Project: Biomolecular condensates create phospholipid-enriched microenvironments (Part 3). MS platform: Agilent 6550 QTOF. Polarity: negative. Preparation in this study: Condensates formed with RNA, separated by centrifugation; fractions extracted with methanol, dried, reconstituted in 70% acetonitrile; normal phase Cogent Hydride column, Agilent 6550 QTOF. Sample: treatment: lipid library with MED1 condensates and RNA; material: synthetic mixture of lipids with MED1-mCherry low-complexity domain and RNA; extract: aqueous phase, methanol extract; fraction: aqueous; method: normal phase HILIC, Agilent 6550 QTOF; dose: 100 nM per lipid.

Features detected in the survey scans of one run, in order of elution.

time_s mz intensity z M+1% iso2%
1131 247.996 4.6e3 - - -
1131 408.992 4.3e3 - - -
1132 188.973 4.1e4 - - -
1132 73.029 1.6e4 - - -
1132 265.144 1.4e4 - - -
1132 233.979 7.2e3 - - -
1132 211.973 6.5e3 - - -
1132 499.151 6.0e3 - - -
1132 276.969 3.6e4 - - -
1132 242.148 2.4e4 - - -
1132 286.912 2.4e4 - - -
1132 370.868 2.0e4 - - -
1132 129.056 1.6e4 - - -
1132 481.155 1.3e4 - - -
1132 213.186 8.6e3 - - -
1132 358.994 6.6e3 - - -
1132 214.969 6.5e3 - - -
1132 224.948 5.8e3 - - -
1132 115.004 5.6e3 - - -
1132 364.891 5.6e3 - - -
1132 372.867 5.5e3 - - -
1132 252.096 5.2e3 - - -
1132 178.996 4.9e3 - - -
1134 246.994 2.4e4 - - -
1134 275.165 2.0e4 - - -
1134 227.202 1.6e4 - - -
1134 168.989 1.6e4 - - -
1134 162.983 1.5e4 - - -
1134 498.153 1.1e4 - - -
1134 288.909 1.0e4 - - -
1134 100.934 8.7e3 - - -
1134 34.968 7.9e3 - - -
1134 545.117 7.7e3 - - -
1134 120.960 7.6e3 - - -
1134 277.968 5.2e3 - - -
1134 575.128 4.5e3 - - -
1135 168.964 4.0e4 - - -
1135 156.003 2.8e4 - - -
1135 90.986 1.7e4 - - -
1135 119.035 1.7e4 - - -
1135 561.113 1.4e4 1 39 -
1135 130.994 9.9e3 - - -
1135 134.992 6.6e3 - - -
1135 105.017 6.0e3 - - -
1135 211.061 5.4e3 - - -
1135 278.962 5.0e3 - - -
1135 281.173 4.7e3 - - -
1135 133.014 4.5e3 - - -
1136 359.046 2.6e4 - - -
1136 234.922 2.0e4 - - -
1136 167.020 1.2e4 - - -
1136 202.988 1.1e4 - - -
1136 311.902 1.0e4 - - -
1136 306.908 6.1e3 - - -
1136 185.155 5.5e3 - - -
1136 300.967 5.2e3 - - -
1136 346.036 4.8e3 - - -
1136 235.098 4.6e3 - - -
1137 210.932 3.0e4 - - -
1137 237.113 2.5e4 - - -
1137 269.139 2.2e4 - - -
1137 281.103 1.9e4 - - -
1137 241.217 1.3e4 - - -
1137 199.098 1.3e4 - - -
1137 155.948 1.2e4 - - -
1137 195.066 1.1e4 - - -
1137 328.084 9.8e3 - - -
1137 159.066 8.8e3 - - -
1137 414.885 8.2e3 - - -
1137 75.009 7.4e3 - - -
1137 139.995 7.4e3 - - -
1137 197.958 6.4e3 - - -
1137 281.248 6.0e3 - - -
1137 255.124 5.6e3 - - -
1137 363.932 5.4e3 - - -
1137 235.134 4.8e3 - - -
1137 378.945 4.6e3 - - -
1137 225.112 4.4e3 - - -
1137 497.151 3.6e4 - - -
1137 42.999 1.8e4 - - -
1137 137.992 1.5e4 - - -
1137 109.997 1.3e4 - - -
1137 980.016 1.1e4 - - -
1137 170.018 1.0e4 - - -
1137 197.155 9.7e3 - - -
1137 237.147 8.0e3 - - -
1137 321.126 5.8e3 - - -
1137 474.849 5.7e3 - - -
1137 194.939 4.8e3 - - -
1137 376.987 4.5e3 - - -
1138 172.070 2.5e4 - - -
1138 153.056 1.8e4 - - -
1138 244.984 1.7e4 - - -
1138 121.031 1.7e4 - - -
1138 260.956 1.5e4 - - -
1138 255.161 1.3e4 - - -
1138 269.248 1.2e4 - - -
1138 215.005 9.2e3 - - -
1138 129.020 8.5e3 - - -
1138 379.252 7.2e3 - - -
